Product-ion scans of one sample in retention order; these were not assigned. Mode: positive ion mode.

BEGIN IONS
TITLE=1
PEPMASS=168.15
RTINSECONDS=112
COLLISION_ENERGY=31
120.11 18
121.08 100
122.12 5
149.99 4
END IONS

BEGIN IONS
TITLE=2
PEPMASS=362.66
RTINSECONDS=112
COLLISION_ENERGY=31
257.02 4
287.13 9
316.13 8
317.06 7
344.11 100
345.12 11
END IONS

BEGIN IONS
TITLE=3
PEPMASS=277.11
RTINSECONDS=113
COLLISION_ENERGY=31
147.04 100
259.07 38
END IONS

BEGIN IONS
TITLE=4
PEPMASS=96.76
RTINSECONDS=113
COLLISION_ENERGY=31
55.12 30
67.18 7
68.14 8
69.19 100
79.05 71
END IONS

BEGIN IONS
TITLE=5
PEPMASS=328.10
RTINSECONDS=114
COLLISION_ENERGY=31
310.14 100
END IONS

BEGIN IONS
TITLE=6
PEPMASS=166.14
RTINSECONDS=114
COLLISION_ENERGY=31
120.09 100
149.03 5
END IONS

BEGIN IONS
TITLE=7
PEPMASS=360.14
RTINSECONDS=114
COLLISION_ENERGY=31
180.09 4
198.08 100
END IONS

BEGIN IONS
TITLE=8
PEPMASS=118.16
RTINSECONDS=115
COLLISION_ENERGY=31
72.11 100
END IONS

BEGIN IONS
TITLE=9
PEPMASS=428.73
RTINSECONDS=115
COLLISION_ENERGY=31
347.71 100
END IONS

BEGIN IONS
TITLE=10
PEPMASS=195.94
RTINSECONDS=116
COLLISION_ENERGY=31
70.10 6
89.15 20
121.06 62
133.09 21
150.08 7
151.13 5
163.92 100
168.11 20
177.05 13
178.13 6
END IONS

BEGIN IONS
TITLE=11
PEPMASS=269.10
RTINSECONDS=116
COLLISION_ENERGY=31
206.04 15
223.08 29
251.98 100
END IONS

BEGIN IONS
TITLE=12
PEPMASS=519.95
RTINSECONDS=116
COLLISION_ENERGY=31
196.08 100
357.97 26
END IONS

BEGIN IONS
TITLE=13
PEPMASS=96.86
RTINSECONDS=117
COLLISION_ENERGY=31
55.12 41
66.97 12
68.43 10
69.19 81
79.18 100
END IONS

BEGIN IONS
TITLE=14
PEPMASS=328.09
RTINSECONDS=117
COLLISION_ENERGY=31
310.12 100
END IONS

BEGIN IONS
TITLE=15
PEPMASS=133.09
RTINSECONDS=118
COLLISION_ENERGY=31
86.15 100
87.11 6
115.05 12
END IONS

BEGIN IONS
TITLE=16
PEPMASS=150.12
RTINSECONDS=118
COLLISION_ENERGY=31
121.01 15
131.11 5
132.91 100
END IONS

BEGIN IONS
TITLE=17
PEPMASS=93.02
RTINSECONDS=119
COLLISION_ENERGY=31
57.17 16
75.12 100
END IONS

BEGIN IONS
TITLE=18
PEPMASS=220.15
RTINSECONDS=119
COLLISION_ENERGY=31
90.09 39
116.10 4
184.08 26
202.10 100
END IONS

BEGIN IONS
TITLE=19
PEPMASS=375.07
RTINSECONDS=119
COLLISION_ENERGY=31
340.18 71
357.25 24
358.03 100
END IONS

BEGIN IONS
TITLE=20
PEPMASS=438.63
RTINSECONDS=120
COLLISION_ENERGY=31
181.10 12
196.15 31
209.15 37
276.11 29
277.22 11
284.13 13
350.08 10
363.03 13
373.19 22
376.21 28
378.12 20
379.00 46
386.62 11
393.23 14
409.13 21
410.13 13
419.44 11
420.21 73
421.23 100
428.74 31
429.91 16
438.32 11
END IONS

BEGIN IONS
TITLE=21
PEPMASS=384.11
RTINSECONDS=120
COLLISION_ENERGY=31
252.12 100
END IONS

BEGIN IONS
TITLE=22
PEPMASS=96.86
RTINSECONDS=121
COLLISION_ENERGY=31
55.13 36
67.09 7
68.55 12
69.20 86
79.16 100
97.20 5
END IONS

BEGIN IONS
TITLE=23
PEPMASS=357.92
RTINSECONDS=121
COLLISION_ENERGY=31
196.18 100
340.18 5
END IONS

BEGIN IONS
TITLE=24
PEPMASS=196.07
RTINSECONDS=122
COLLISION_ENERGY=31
137.11 44
154.07 100
163.92 13
179.18 6
END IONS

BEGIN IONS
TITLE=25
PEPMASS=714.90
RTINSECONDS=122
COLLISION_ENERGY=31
357.49 37
358.13 100
519.79 13
535.95 13
552.91 7
587.34 7
604.58 14
620.96 7
623.22 12
624.73 13
642.75 10
665.68 30
676.90 7
678.06 7
679.89 8
682.48 9
692.93 7
695.26 12
696.09 11
697.28 7
702.03 8
703.63 9
END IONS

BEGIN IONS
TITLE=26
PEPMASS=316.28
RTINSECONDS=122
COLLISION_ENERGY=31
176.10 12
216.11 100
217.18 7
END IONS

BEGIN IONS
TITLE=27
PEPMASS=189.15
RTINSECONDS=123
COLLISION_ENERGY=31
132.21 20
143.13 100
171.01 57
END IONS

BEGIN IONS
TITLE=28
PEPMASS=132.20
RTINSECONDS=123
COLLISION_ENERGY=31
86.10 100
END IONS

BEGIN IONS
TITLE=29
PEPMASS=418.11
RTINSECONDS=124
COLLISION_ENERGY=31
384.32 8
400.06 100
406.90 9
END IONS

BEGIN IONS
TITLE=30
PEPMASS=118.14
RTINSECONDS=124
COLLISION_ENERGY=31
72.11 100
END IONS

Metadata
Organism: Rattus norvegicus
Acquired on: Thermo Q Exactive Orbitrap
This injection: method: positive mode, reversed phase C18-PFP; material: brain tissue; chromatography: Reversed phase; ACE Excel 2 C18-PFP (100 x 2.1mm, 2um)
Study: Cocaine administration and withdrawal
